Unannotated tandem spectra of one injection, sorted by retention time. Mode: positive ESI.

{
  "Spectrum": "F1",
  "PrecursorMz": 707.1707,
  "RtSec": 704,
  "mz_values": [223.0638,236.1487,266.9983,281.0517,286.0083,299.0666,300.0620,301.0583,355.0675,356.0713,357.0683,358.0628,372.1046,373.0982,429.0842,454.3536,456.3715,472.3622,473.3661,474.3786,475.3775,707.1674],
  "intensity_values": [7,24,9,7,10,7,9,6,6,7,7,6,6,8,6,8,7,31,8,45,8,100]
}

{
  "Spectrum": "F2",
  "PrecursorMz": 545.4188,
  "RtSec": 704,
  "mz_values": [125.0911,146.1156,147.1207,285.2622,306.1481,309.9878,320.2327,392.1984,429.3408,448.2909,524.5430,529.5067,542.3144,542.4120,542.4485,543.3484,543.3853,543.5029,545.4171],
  "intensity_values": [7,6,6,8,7,8,7,8,7,5,5,5,5,10,5,10,11,10,100]
}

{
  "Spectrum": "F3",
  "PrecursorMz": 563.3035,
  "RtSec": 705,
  "mz_values": [119.0834,137.0926,433.1990,434.2437,435.2541,447.2193,448.2254,461.2271,489.2605,490.2809,503.2320,504.2510,505.2548,507.2693,517.2600,532.2466,533.2476,535.2767,536.3094,561.2841,561.3950,563.3007],
  "intensity_values": [3,4,5,4,9,7,6,6,3,4,4,7,4,7,7,11,4,12,12,22,6,100]
}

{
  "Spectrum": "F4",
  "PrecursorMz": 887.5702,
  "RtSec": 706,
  "mz_values": [149.1359,409.1557,474.2410,475.2896,533.2469,534.2555,549.2454,592.2689,593.2742,594.2886,608.2570,609.2711,610.2720,657.3391,825.5419,869.5437,870.5539,871.5656,883.5930,884.5508,885.5475,887.5577],
  "intensity_values": [7,10,9,10,7,11,20,16,12,11,6,33,14,6,6,7,7,16,6,9,100,91]
}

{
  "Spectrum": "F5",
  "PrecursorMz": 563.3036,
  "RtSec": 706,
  "mz_values": [195.1227,419.2193,433.2022,434.2031,434.2453,435.2537,436.2555,447.2180,448.2202,461.2316,462.2404,489.2631,507.2731,508.2754,517.2563,532.2482,534.2608,535.2982,536.2686,536.3077,561.2814,563.3016],
  "intensity_values": [2,1,3,2,2,12,3,9,3,5,2,2,3,2,4,1,5,11,8,5,3,100]
}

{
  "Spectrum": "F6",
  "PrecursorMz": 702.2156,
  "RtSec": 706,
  "mz_values": [149.0451,223.0632,224.0616,225.0423,266.9988,281.0498,285.0099,297.0836,299.0631,300.0614,341.0161,355.0699,356.0702,359.0283,371.1008,372.1006,373.1000,429.0883,430.0901,445.1212,446.1209,447.1180],
  "intensity_values": [11,37,10,25,11,25,18,16,30,8,16,52,19,21,100,28,23,25,10,44,23,13]
}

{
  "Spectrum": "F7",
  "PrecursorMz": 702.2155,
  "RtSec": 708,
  "mz_values": [149.0448,223.0636,225.0419,266.9984,281.0506,285.0094,286.0086,297.0811,299.0619,341.0180,355.0703,356.0706,359.0279,371.1012,372.1025,373.0980,429.0884,430.0898,431.0845,445.1192,446.1200,447.1157],
  "intensity_values": [9,55,20,18,24,33,11,20,34,23,56,16,21,100,36,22,33,10,10,55,25,15]
}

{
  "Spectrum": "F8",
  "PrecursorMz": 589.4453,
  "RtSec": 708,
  "mz_values": [146.1154,193.0471,355.0717,399.2750,434.2363,442.3354,463.3019,479.2553,481.2779,497.3845,503.2420,504.2444,521.2911,549.2821,550.2777,565.2664,586.4864,586.5231,587.3441,587.4362,587.5231,589.4411],
  "intensity_values": [3,2,3,3,2,2,4,6,3,2,10,4,3,6,4,4,3,2,3,4,3,100]
}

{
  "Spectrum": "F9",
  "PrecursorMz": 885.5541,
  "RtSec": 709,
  "mz_values": [169.0954,210.1879,211.0946,233.0943,317.2213,465.3666,549.2473,550.2624,555.3284,575.2606,591.2560,593.2770,598.4021,608.2537,609.2686,610.2698,631.3256,869.5781,882.5206,882.7244,883.5690,885.5535],
  "intensity_values": [6,6,6,6,7,12,6,8,7,8,7,14,7,9,16,14,9,6,7,7,7,100]
}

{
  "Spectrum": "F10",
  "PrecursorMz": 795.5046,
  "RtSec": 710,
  "mz_values": [121.0994,146.1121,161.1344,331.2408,381.3333,441.2952,491.2689,492.2606,493.2755,494.2754,516.1204,543.2952,544.2923,544.4040,545.3074,571.7440,591.3012,748.0884,791.5197,792.5197,793.5451,795.4999],
  "intensity_values": [6,6,6,7,26,9,8,7,15,7,6,11,11,6,6,7,6,9,6,6,17,100]
}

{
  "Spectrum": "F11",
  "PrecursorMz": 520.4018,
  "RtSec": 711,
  "mz_values": [149.0930,149.1143,163.1108,191.1074,208.1374,232.1354,242.1968,250.1456,251.1422,270.1898,278.1370,297.1570,325.2202,362.7526,408.2789,420.8772,421.3406,504.3866,517.3725,518.3452,518.3882,520.3978],
  "intensity_values": [6,6,9,12,10,7,5,12,9,5,11,7,5,5,5,5,9,6,6,6,10,100]
}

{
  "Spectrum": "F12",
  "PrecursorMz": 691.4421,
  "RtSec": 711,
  "mz_values": [189.0947,205.0853,210.0757,251.0899,269.1019,324.2561,325.1620,407.1693,431.0877,480.3306,519.2905,520.2954,521.3252,575.3597,579.3058,580.3402,631.4106,632.4098,688.4891,689.4188,689.5159,691.4410],
  "intensity_values": [9,26,9,36,16,8,13,10,8,9,11,12,7,9,7,9,25,13,14,8,15,100]
}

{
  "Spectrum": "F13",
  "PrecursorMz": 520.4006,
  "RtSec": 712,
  "mz_values": [148.0792,149.0983,161.1325,163.0738,163.1146,175.8258,190.1189,191.1037,209.1163,232.1316,250.1434,251.1463,271.1501,278.1389,296.1451,397.2971,410.2752,419.3397,423.3655,517.4290,518.4112,520.4003],
  "intensity_values": [6,10,6,5,8,7,6,14,13,10,48,10,14,11,18,8,8,10,8,11,10,100]
}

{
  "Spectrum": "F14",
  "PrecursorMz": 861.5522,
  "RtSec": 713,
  "mz_values": [163.1124,321.1350,360.1873,415.1750,416.1813,441.2972,442.2988,443.3007,471.2363,472.2408,527.2987,528.3018,563.2338,583.3644,637.2983,638.3051,675.3499,693.3629,732.4130,749.4257,750.4270,861.5508],
  "intensity_values": [10,7,7,39,12,100,28,6,26,7,44,12,8,9,15,9,7,24,9,26,13,10]
}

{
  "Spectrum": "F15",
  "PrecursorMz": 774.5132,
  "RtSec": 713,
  "mz_values": [147.1149,185.0892,208.1000,260.1609,277.1045,286.1404,289.1615,295.1193,311.2592,334.1595,337.1312,352.1772,374.1627,379.2786,566.3641,587.3616,602.3647,714.4863,770.6050,771.6135,772.4945,774.5112],
  "intensity_values": [13,10,9,19,13,9,16,22,14,19,10,12,10,13,9,9,11,16,15,9,48,100]
}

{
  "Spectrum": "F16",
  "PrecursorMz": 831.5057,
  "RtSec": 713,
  "mz_values": [239.1884,331.2263,413.2633,441.2952,507.2777,508.2830,522.2894,523.3094,551.2499,551.2999,555.2614,577.3159,579.3188,595.3290,596.3339,663.4052,771.4414,799.4749,800.4783,801.4808,829.5718,831.5037],
  "intensity_values": [9,8,12,11,20,10,12,9,7,10,10,9,8,26,16,10,8,9,33,6,10,100]
}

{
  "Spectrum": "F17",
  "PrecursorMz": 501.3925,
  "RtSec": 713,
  "mz_values": [122.0928,157.0966,399.3496,479.3092,498.4789,499.3585,501.3904],
  "intensity_values": [6,7,5,8,5,20,100]
}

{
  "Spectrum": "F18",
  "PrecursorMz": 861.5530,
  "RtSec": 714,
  "mz_values": [163.1120,415.1748,416.1809,441.2975,442.3001,471.2383,472.2393,527.2988,528.3064,563.2232,581.2334,583.3575,637.3016,675.3510,676.3586,693.3629,694.3691,731.4164,732.4161,749.4263,750.4366,861.5533],
  "intensity_values": [19,75,27,100,36,82,40,77,40,16,22,14,41,17,19,54,24,21,22,63,27,25]
}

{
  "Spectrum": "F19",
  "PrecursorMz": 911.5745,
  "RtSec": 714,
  "mz_values": [147.1151,149.0637,219.1740,259.1705,415.1739,471.2379,471.2877,527.3015,563.2303,583.3618,637.2947,639.4343,657.3407,675.3477,693.3644,694.3853,731.4248,732.4151,749.4258,787.4744,805.4968,911.5719],
  "intensity_values": [9,7,9,12,58,62,10,72,14,12,30,8,19,10,27,10,21,8,80,9,16,100]
}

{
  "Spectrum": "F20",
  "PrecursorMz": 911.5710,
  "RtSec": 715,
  "mz_values": [219.1734,259.1673,260.1714,311.2534,413.3304,415.1736,471.2359,527.2980,563.2295,566.4926,583.3600,637.2993,639.4194,657.3482,658.3494,675.3555,693.3624,731.4180,749.4226,749.5341,805.4893,911.5702],
  "intensity_values": [8,14,5,6,5,41,28,39,11,6,5,11,6,16,6,12,33,7,49,5,8,100]
}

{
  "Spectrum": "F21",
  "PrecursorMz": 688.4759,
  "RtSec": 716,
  "mz_values": [131.0854,177.0915,187.0770,189.0940,205.0852,206.0892,215.0661,223.0954,233.0805,251.0922,269.1013,307.1477,325.1638,407.1667,459.2737,519.2884,520.2925,579.3156,631.4148,632.4228,686.4592,688.4769],
  "intensity_values": [11,16,16,15,22,11,11,18,36,100,54,8,17,9,13,23,10,9,20,20,22,63]
}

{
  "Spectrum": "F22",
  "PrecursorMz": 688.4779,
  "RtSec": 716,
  "mz_values": [159.0816,161.0928,187.0751,205.0844,215.0726,233.0835,249.1066,251.0918,252.0928,269.1025,308.1469,325.1663,459.2692,519.2934,571.4002,575.3484,579.3123,628.4531,631.4183,632.4330,686.4671,688.4724],
  "intensity_values": [9,7,13,23,8,32,7,100,7,35,9,22,9,17,15,8,12,11,29,13,20,54]
}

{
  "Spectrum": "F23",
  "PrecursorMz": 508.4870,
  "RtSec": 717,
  "mz_values": [122.0962,185.0986,197.2234,300.2903,311.2898,373.3133,407.3339,408.3345,409.3511,439.4059,451.2302,464.9542,469.3536,505.3459,505.4376,506.3626,506.4289,506.4711,508.4872],
  "intensity_values": [7,8,10,7,8,9,11,7,7,6,6,8,8,23,12,17,10,22,100]
}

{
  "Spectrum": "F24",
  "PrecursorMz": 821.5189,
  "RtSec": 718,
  "mz_values": [96.0925,99.0787,116.0773,121.1046,171.1160,227.1363,274.2224,277.1050,281.2521,334.2448,349.2517,405.3013,441.2971,517.2733,519.2907,521.2962,543.2957,817.4167,818.5544,818.6188,819.5296,821.5129],
  "intensity_values": [7,7,7,8,8,8,8,11,7,13,8,9,20,7,43,8,19,8,8,8,15,100]
}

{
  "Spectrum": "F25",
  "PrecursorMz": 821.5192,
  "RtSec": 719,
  "mz_values": [146.1156,173.1698,233.1709,335.2731,422.2942,441.2951,442.3166,495.2954,497.3309,517.2783,519.2907,543.2903,544.2969,545.2950,546.3145,737.5839,752.5287,818.4681,818.5755,818.6436,819.5370,821.5154],
  "intensity_values": [3,3,3,4,3,3,3,3,4,10,11,5,3,4,3,3,3,3,4,3,3,100]
}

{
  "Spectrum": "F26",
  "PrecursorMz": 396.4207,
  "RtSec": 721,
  "mz_values": [109.1014,123.1182,135.1136,137.1357,151.1518,245.1979,345.3549,391.3367,393.3185,394.3159,394.4036,396.4201],
  "intensity_values": [4,6,6,5,5,4,5,7,14,7,8,100]
}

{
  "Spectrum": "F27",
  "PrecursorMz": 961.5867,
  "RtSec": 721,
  "mz_values": [313.2694,365.1071,405.1358,593.3331,659.3647,660.3571,661.3651,705.3521,799.5160,821.5164,899.5654,937.7725,957.3455,958.5927,958.8715,959.5992,961.5880],
  "intensity_values": [8,5,4,4,13,13,4,8,5,4,7,4,4,18,5,16,100]
}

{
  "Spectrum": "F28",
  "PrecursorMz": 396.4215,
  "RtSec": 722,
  "mz_values": [100.0760,115.0728,116.1068,123.1142,137.1375,144.1377,158.0367,247.2376,306.6711,377.3343,393.2192,393.3170,394.3157,396.4200],
  "intensity_values": [4,5,5,4,5,4,3,3,5,4,4,4,7,100]
}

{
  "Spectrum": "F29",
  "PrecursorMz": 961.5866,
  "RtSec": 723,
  "mz_values": [111.8528,143.0741,219.0603,313.2743,355.0825,359.2669,497.3113,535.3792,545.4274,576.3444,603.4098,605.4023,606.4020,659.3712,660.3674,705.3506,763.5261,958.5820,959.6045,959.6595,959.7667,961.5898],
  "intensity_values": [5,5,5,6,5,4,6,5,8,5,5,10,6,10,7,6,5,18,8,8,5,100]
}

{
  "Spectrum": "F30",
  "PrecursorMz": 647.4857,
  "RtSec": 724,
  "mz_values": [111.0401,193.1210,535.8204,632.6064,644.4460,644.5228,644.6237,645.4625,645.5319,645.5684,647.4847],
  "intensity_values": [7,4,6,5,6,8,5,22,6,12,100]
}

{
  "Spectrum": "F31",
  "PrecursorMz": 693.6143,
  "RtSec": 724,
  "mz_values": [151.0760,161.0995,187.0784,189.0486,193.0171,205.0863,233.0794,251.0920,252.0971,279.1642,350.2738,353.2866,580.3422,631.4222,632.4442,653.3276,689.4896,690.4946,691.4387,691.5114,691.6035,693.6149],
  "intensity_values": [8,7,7,7,12,27,37,51,15,7,7,8,7,15,9,8,8,12,100,72,11,37]
}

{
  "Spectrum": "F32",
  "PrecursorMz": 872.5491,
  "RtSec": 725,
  "mz_values": [298.1786,322.1882,326.1694,328.1867,344.1844,354.1642,372.1783,373.1836,378.2603,390.1904,391.1953,441.2963,455.3136,593.2761,596.2706,697.4365,752.5090,753.5226,760.4241,812.5203,813.5516,872.5478],
  "intensity_values": [8,7,16,7,10,7,19,7,7,10,8,18,11,13,10,9,9,12,7,14,18,100]
}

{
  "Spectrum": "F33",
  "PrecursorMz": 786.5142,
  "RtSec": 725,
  "mz_values": [143.0833,272.1637,273.1516,282.1495,300.1573,318.1679,328.1512,346.1645,347.1693,420.2412,593.2598,614.3626,666.4929,674.3928,705.5433,726.4918,727.5147,728.5056,783.1870,783.6669,784.5489,786.5121],
  "intensity_values": [6,7,8,10,10,11,7,12,6,7,7,6,12,7,7,14,9,6,6,6,7,100]
}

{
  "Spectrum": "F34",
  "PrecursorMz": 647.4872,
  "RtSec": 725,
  "mz_values": [102.0544,175.1357,215.0865,221.1902,237.1057,283.1764,643.4399,644.3746,644.4675,645.4364,645.4916,647.4828],
  "intensity_values": [7,7,7,8,14,5,4,4,5,6,14,100]
}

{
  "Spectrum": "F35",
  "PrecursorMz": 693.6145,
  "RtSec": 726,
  "mz_values": [116.0719,189.0926,205.0844,223.0953,233.0816,236.1455,251.0921,252.0996,269.1050,307.1593,380.3107,420.9550,460.3942,519.2840,520.3116,520.3251,633.4388,653.3196,690.4852,691.4435,691.5076,693.6171],
  "intensity_values": [11,7,14,9,23,7,37,7,8,8,12,7,7,8,9,10,7,12,20,100,88,53]
}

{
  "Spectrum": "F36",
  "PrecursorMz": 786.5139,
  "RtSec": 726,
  "mz_values": [255.1456,272.1625,273.1474,300.1583,318.1705,328.1545,346.1653,347.1734,364.1773,365.1776,554.3411,555.3438,614.3667,666.4688,667.4703,674.3847,726.4929,727.5007,728.5072,784.1967,784.5696,786.5128],
  "intensity_values": [6,4,6,10,16,4,27,5,9,3,8,4,9,6,4,7,19,9,6,4,6,100]
}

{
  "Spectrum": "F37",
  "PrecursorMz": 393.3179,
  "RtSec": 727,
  "mz_values": [97.0660,109.0995,149.0242,209.1431,228.2377,295.2269,375.3684,391.1953,391.2849,393.3140],
  "intensity_values": [26,20,39,30,16,24,24,41,33,100]
}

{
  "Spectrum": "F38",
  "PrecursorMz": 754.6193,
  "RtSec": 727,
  "mz_values": [164.0827,181.0531,210.0861,236.1534,252.1445,253.0793,335.1366,359.2049,474.3771,475.3847,476.3711,495.3277,498.3912,516.3829,521.2305,535.3207,607.4398,647.4537,736.6097,751.4810,752.6019,754.6190],
  "intensity_values": [18,22,29,28,17,28,18,17,41,36,21,33,22,20,18,22,28,36,30,20,74,100]
}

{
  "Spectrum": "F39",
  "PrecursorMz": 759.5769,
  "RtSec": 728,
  "mz_values": [99.0471,142.1642,173.1151,201.1278,235.0727,236.1524,300.1564,311.2534,346.1712,380.3051,500.3985,501.4057,535.3269,569.5323,647.4468,648.4475,703.6219,737.6108,757.4936,757.5347,757.5949,759.5726],
  "intensity_values": [4,6,6,4,4,5,5,5,5,4,13,5,8,5,33,12,4,4,5,5,6,100]
}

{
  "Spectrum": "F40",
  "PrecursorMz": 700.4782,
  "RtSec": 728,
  "mz_values": [153.0501,256.1316,261.1164,271.2306,274.1458,275.1456,292.1565,297.0785,302.1421,320.1479,416.2051,476.2278,512.4966,528.3312,529.3437,530.3332,588.3472,640.4583,641.4606,697.5834,698.5840,700.4738],
  "intensity_values": [6,6,6,6,6,7,9,7,27,36,6,7,6,10,5,8,8,15,11,7,10,100]
}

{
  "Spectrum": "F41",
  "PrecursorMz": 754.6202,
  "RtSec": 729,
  "mz_values": [153.1315,163.0760,236.1494,252.1414,253.0677,367.2198,456.3597,474.3760,475.3819,490.3703,495.3370,498.3829,502.4078,535.3090,630.5674,647.4495,736.5981,738.6238,750.5871,752.4999,752.6033,754.6237],
  "intensity_values": [19,22,30,22,27,20,24,72,32,41,25,39,28,21,25,50,30,24,34,35,100,80]
}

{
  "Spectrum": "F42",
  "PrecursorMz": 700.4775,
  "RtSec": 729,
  "mz_values": [228.1368,246.1470,256.1353,261.1067,274.1420,292.1588,302.1377,320.1498,321.1525,376.2076,416.1987,442.3532,460.3949,474.3785,528.3277,529.3333,588.3537,589.3548,640.4545,641.4630,698.6038,700.4753],
  "intensity_values": [7,14,10,8,13,7,21,28,5,4,6,5,5,8,21,7,15,10,16,7,6,100]
}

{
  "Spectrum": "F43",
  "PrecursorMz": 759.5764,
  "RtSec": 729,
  "mz_values": [133.0894,213.1235,236.1460,329.1580,365.1623,404.0437,420.2333,455.3167,472.3557,500.3968,519.4476,533.2621,535.3288,536.3279,647.4480,648.4504,755.6225,756.6298,757.4381,757.5516,757.6276,759.5756],
  "intensity_values": [5,4,7,8,5,5,11,8,5,5,5,4,8,6,25,13,4,4,5,5,4,100]
}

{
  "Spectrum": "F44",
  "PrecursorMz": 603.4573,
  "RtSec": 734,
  "mz_values": [146.1148,149.1291,175.1491,179.0731,207.0674,209.0770,225.0778,270.9361,327.6642,347.2505,396.6742,403.2895,433.2602,445.2528,584.4968,600.4235,600.4987,600.5148,600.5298,601.4382,601.5482,603.4557],
  "intensity_values": [12,6,6,6,9,7,16,6,6,6,7,8,10,6,8,22,6,9,11,22,14,100]
}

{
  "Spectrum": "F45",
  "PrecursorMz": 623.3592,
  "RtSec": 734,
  "mz_values": [129.0978,146.1159,235.0617,237.7547,253.0697,254.0675,271.0936,311.2941,423.3161,461.2358,507.2677,509.2982,513.3602,533.2959,565.2850,575.4149,577.3157,595.3491,620.4335,620.5286,621.4213,623.3580],
  "intensity_values": [12,7,14,9,21,6,8,18,6,8,7,7,14,6,17,6,21,8,14,8,26,100]
}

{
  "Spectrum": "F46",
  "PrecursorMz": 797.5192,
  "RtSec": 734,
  "mz_values": [136.1051,177.0943,252.1433,311.2694,356.0721,473.3092,487.4051,493.2812,495.2906,515.2523,516.3947,521.3125,543.2918,544.3003,778.6174,779.6293,793.0944,794.5552,794.6245,795.5648,795.6270,797.5188],
  "intensity_values": [6,6,8,7,9,8,6,11,17,7,13,7,11,7,11,11,7,10,8,12,16,100]
}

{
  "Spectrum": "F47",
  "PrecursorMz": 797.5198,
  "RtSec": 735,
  "mz_values": [109.0996,145.0480,161.1132,313.2617,493.3006,495.2912,496.2855,500.3949,515.3779,516.3868,520.3709,530.3632,543.2910,778.6190,779.6315,794.5364,794.5568,794.6039,795.4861,795.5378,795.6010,797.5189],
  "intensity_values": [4,4,4,4,4,20,6,5,4,5,3,4,16,6,5,4,5,9,4,4,6,100]
}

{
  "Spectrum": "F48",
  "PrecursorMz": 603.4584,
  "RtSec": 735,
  "mz_values": [138.9107,151.0765,153.0825,171.1142,174.1293,188.0954,225.0733,243.1252,292.1800,322.1316,348.2582,421.3654,477.3182,490.3191,582.5337,600.4248,600.4706,600.5504,601.3917,601.4409,601.5472,603.4587],
  "intensity_values": [8,7,6,6,8,8,8,6,8,6,10,7,12,12,9,12,22,11,12,26,20,100]
}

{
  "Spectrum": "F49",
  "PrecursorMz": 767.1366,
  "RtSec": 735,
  "mz_values": [281.0493,303.2037,332.1790,346.2224,388.2458,482.3830,486.4075,490.3701,500.3934,502.4067,519.3702,521.3609,530.4068,631.4624,763.1625,763.5134,764.5150,764.5746,764.6400,764.7841,765.5100,767.1354],
  "intensity_values": [6,7,11,6,8,10,6,7,13,6,6,6,6,6,8,25,11,11,26,7,9,100]
}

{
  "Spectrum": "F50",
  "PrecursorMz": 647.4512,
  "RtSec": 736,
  "mz_values": [151.1493,247.1341,272.0820,283.1739,305.6685,311.0773,320.2346,405.1868,406.1865,423.2000,424.1956,433.2735,517.3116,535.3247,536.3339,537.3268,628.6034,644.5416,645.4149,645.4875,645.6157,647.4499],
  "intensity_values": [2,2,2,2,2,3,2,5,2,7,3,2,3,12,6,3,2,3,2,4,2,100]
}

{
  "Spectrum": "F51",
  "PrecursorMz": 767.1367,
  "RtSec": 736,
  "mz_values": [169.0985,236.1495,262.8397,285.0051,332.1803,345.2206,417.0312,417.2789,483.3934,500.3939,501.3996,509.3151,530.3626,591.5168,763.5112,763.5789,764.1863,764.5143,764.6328,765.5107,765.5500,767.1357],
  "intensity_values": [4,8,4,4,9,7,5,4,7,21,4,4,5,4,10,5,5,12,26,9,9,100]
}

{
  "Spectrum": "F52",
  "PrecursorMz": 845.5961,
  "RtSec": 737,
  "mz_values": [215.0809,227.1989,329.2033,355.0714,559.4950,563.4913,566.4697,584.5054,587.6859,619.2739,647.4736,671.3718,675.4064,764.6480,783.5344,841.6460,842.5674,843.4723,843.6055,845.5968],
  "intensity_values": [7,9,7,5,7,7,6,9,7,7,6,6,6,5,4,10,6,5,9,100]
}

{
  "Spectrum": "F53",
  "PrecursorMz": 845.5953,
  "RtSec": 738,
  "mz_values": [217.0879,236.1486,278.2324,374.2560,399.1595,458.2973,468.1289,498.3898,614.4235,619.4116,619.4982,841.5506,842.1767,842.6344,842.7130,843.4993,843.5445,843.6208,845.5917],
  "intensity_values": [6,15,7,7,6,7,5,6,7,5,7,5,6,8,9,9,15,9,100]
}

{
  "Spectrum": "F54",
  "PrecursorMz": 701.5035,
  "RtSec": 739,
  "mz_values": [132.1092,164.0843,164.1565,228.1147,228.1370,236.1452,256.1323,302.1397,320.1472,353.2440,375.1827,377.1605,381.1887,459.3167,460.3654,488.3031,489.3150,588.3482,589.3797,699.4987,699.5837,701.5024],
  "intensity_values": [10,7,8,8,9,13,13,12,10,8,12,7,7,23,12,8,9,10,25,16,25,100]
}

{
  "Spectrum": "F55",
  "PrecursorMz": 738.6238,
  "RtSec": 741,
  "mz_values": [144.1020,149.0475,236.1499,239.0936,253.0712,281.0526,299.0603,300.0617,311.2496,355.0727,472.3611,474.3762,475.3735,482.3819,500.3946,501.3961,502.4088,503.1032,734.4893,735.4915,736.6065,738.6230],
  "intensity_values": [15,15,42,17,16,23,33,15,19,18,31,16,16,15,23,14,14,16,19,28,57,100]
}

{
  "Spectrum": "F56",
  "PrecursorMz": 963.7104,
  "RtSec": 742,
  "mz_values": [261.2149,279.2350,280.2319,297.2408,319.2246,320.2278,413.3242,435.3121,436.3119,549.3823,551.3915,552.3958,729.5334,731.5443,732.5459,845.6096,847.6264,848.6300,850.6297,960.6801,961.6887,963.7094],
  "intensity_values": [5,8,5,4,16,9,6,17,8,6,39,13,5,22,11,4,26,18,6,6,14,100]
}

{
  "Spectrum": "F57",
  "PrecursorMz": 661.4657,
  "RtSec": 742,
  "mz_values": [122.0997,145.0887,146.1159,172.1222,195.0960,196.1080,239.2374,310.1493,405.2263,406.2215,455.3279,489.3547,490.3599,508.3515,589.5048,612.3002,646.6361,658.3668,658.5162,659.4679,659.5591,661.4628],
  "intensity_values": [8,8,6,7,4,7,10,7,18,5,6,8,17,5,7,7,5,5,11,13,6,100]
}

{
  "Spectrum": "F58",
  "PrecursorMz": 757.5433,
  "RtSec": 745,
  "mz_values": [236.1478,252.1449,299.0608,305.1194,337.1765,355.0634,430.2652,472.3667,490.3814,499.3916,503.3003,505.0924,516.3829,518.4151,557.3661,647.4615,753.6070,754.5102,754.6141,755.2153,755.6268,757.5468],
  "intensity_values": [8,12,5,6,5,7,7,6,8,9,5,5,8,7,6,8,11,6,26,5,25,100]
}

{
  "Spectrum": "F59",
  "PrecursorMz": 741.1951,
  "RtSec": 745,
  "mz_values": [149.0470,221.0845,225.0424,236.1484,239.0960,281.0506,283.0472,299.0618,300.0622,341.0168,355.0720,356.0710,359.0280,429.0901,430.0904,431.0878,500.3956,503.1082,504.1086,505.1060,738.6238,739.6251],
  "intensity_values": [24,30,18,23,18,31,15,100,19,24,25,19,37,47,17,16,15,46,38,23,48,22]
}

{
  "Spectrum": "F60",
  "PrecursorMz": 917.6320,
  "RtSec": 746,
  "mz_values": [219.0719,311.1132,325.1025,329.3261,351.1080,469.3274,536.2718,599.9083,607.2510,632.3039,636.2592,639.2780,641.2946,642.2919,643.2956,805.4984,857.6098,913.5790,914.6024,915.5981,915.6750,917.6360],
  "intensity_values": [9,9,8,10,14,9,11,10,10,9,9,9,22,11,10,12,19,8,27,27,19,100]
}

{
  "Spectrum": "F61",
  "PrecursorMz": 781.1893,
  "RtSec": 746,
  "mz_values": [149.0451,223.0630,266.9980,281.0486,285.0093,299.0626,300.0660,301.0570,342.0157,355.0693,356.0707,357.0677,359.0295,371.0998,372.1013,373.1003,445.1172,446.1229,447.1190,505.1055,516.3884,781.1881],
  "intensity_values": [4,6,5,5,5,7,4,4,4,10,11,8,5,9,8,10,3,5,6,4,4,100]
}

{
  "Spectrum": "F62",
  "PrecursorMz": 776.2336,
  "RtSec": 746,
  "mz_values": [149.0436,223.0640,266.9990,281.0519,285.0105,297.0824,299.0616,300.0605,341.0177,355.0699,356.0715,359.0291,371.1016,372.1024,373.0979,429.0875,445.1208,446.1216,447.1170,503.1074,504.1124,776.2290],
  "intensity_values": [14,39,26,27,27,12,41,11,23,69,23,25,100,31,24,13,30,16,14,18,11,14]
}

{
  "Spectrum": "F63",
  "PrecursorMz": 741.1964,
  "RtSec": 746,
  "mz_values": [147.0654,149.0452,221.0849,225.0437,239.0952,281.0513,282.0542,299.0618,300.0610,301.0607,341.0198,355.0700,359.0286,360.0282,415.0359,429.0893,430.0901,503.1079,504.1060,505.1091,738.6238,739.6171],
  "intensity_values": [18,19,21,19,19,48,13,100,23,13,12,22,22,13,12,39,17,53,24,22,15,12]
}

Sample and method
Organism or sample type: Cyanobacteria
Instrument: maXis
Preparation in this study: Crude extracts of field-collected cyanobacteria analysed by LC-MS/MS on a Bruker maXis instrument.
Run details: material: field-collected marine cyanobacteria crude extract; method: maXis LC-MS/MS
Study: Marine Cyanobacteria of Panamanian and Red Sea Origin
Keywords: cyanobacteria
